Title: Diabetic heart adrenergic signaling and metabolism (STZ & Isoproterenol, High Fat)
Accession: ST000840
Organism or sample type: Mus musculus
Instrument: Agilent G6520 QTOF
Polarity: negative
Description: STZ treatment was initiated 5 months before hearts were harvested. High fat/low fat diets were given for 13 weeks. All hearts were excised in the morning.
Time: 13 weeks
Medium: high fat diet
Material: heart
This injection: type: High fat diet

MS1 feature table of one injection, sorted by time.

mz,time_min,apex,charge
522.088,27.21,1.8e3,-
309.158,27.21,1.7e3,-
227.189,27.22,4.3e3,-
325.013,27.22,9.3e2,-
828.959,27.24,1.4e3,-
279.149,27.24,1.3e3,-
297.137,27.24,1.2e3,-
353.183,27.24,1.2e3,-
260.906,27.24,8.9e2,-
646.302,27.26,8.9e2,-
259.904,27.27,1.1e3,-
311.153,27.29,3.8e3,1
603.936,27.29,1.5e3,-
478.179,27.29,1.2e3,-
241.203,27.31,3.2e3,-
359.101,27.31,2.3e3,1
116.953,27.31,1.3e3,-
523.086,27.31,8.3e2,-
327.217,27.32,1.9e3,1
303.219,27.32,1.7e3,1
479.163,27.32,1.1e3,-
174.945,27.34,1.1e3,-
524.263,27.34,8.9e2,-
294.164,27.34,8.4e2,-
284.251,27.34,8.2e2,-
593.106,27.36,1.1e3,-
555.418,27.36,1.0e3,-
463.096,27.36,8.7e2,-
433.274,27.37,1.9e3,-
467.123,27.37,1.2e3,-
314.888,27.37,9.3e2,-
1179.690,27.37,8.6e2,-
543.078,27.39,3.6e3,1
665.335,27.39,2.9e3,-
579.056,27.39,2.0e3,1
466.135,27.39,1.9e3,-
427.119,27.39,1.7e3,-
329.241,27.39,8.9e2,-
428.122,27.39,8.9e2,-
337.186,27.41,1.7e3,-
485.063,27.41,1.5e3,1
446.110,27.41,9.1e2,-
307.180,27.42,1.6e3,-
599.296,27.42,1.4e3,-
381.215,27.42,1.0e3,-
556.302,27.42,1.0e3,-
569.074,27.42,8.8e2,-
699.463,27.42,8.4e2,-
666.339,27.44,1.2e3,-
447.258,27.44,8.9e2,-
339.185,27.46,2.0e3,1
697.274,27.46,1.1e3,-
307.246,27.47,1.1e3,-
176.036,27.49,9.7e2,-
321.192,27.51,1.5e3,-
351.204,27.51,1.3e3,-
280.970,27.51,8.6e2,-
269.235,27.52,1.5e3,-
433.277,27.52,1.3e3,-
321.196,27.54,1.4e3,-
775.243,27.54,1.4e3,-
777.254,27.56,1.4e3,-
311.156,27.56,1.1e3,-
395.233,27.56,8.5e2,-
194.897,27.57,3.5e3,-
435.243,27.57,1.2e3,-
395.229,27.57,9.9e2,-
176.889,27.57,9.6e2,-
645.310,27.59,1.4e3,-
847.537,27.59,1.1e3,-
872.532,27.64,2.3e3,-
777.258,27.64,1.9e3,1
679.264,27.64,8.5e2,-
699.290,27.66,1.5e3,-
196.894,27.66,9.1e2,-
339.181,27.67,8.3e2,-
516.134,27.69,2.0e3,-
709.914,27.69,1.7e3,-
531.419,27.69,1.2e3,-
173.947,27.69,9.0e2,-
435.247,27.69,8.7e2,-
1179.694,27.71,1.5e3,1
289.041,27.71,9.2e2,-
624.315,27.72,1.4e3,-
791.542,27.74,1.7e3,-
479.155,27.76,3.2e3,1
558.437,27.76,2.6e3,-
518.125,27.76,1.4e3,-
247.031,27.76,9.8e2,-
210.917,27.77,1.2e3,-
584.333,27.77,8.1e2,-
883.499,27.81,1.9e3,-
660.174,27.81,1.0e3,1
233.029,27.82,8.8e2,-
739.481,27.82,8.7e2,-
713.158,27.84,3.8e3,1
833.493,27.84,2.4e3,-
647.324,27.84,1.8e3,-
609.310,27.84,1.0e3,1
259.905,27.84,8.2e2,-
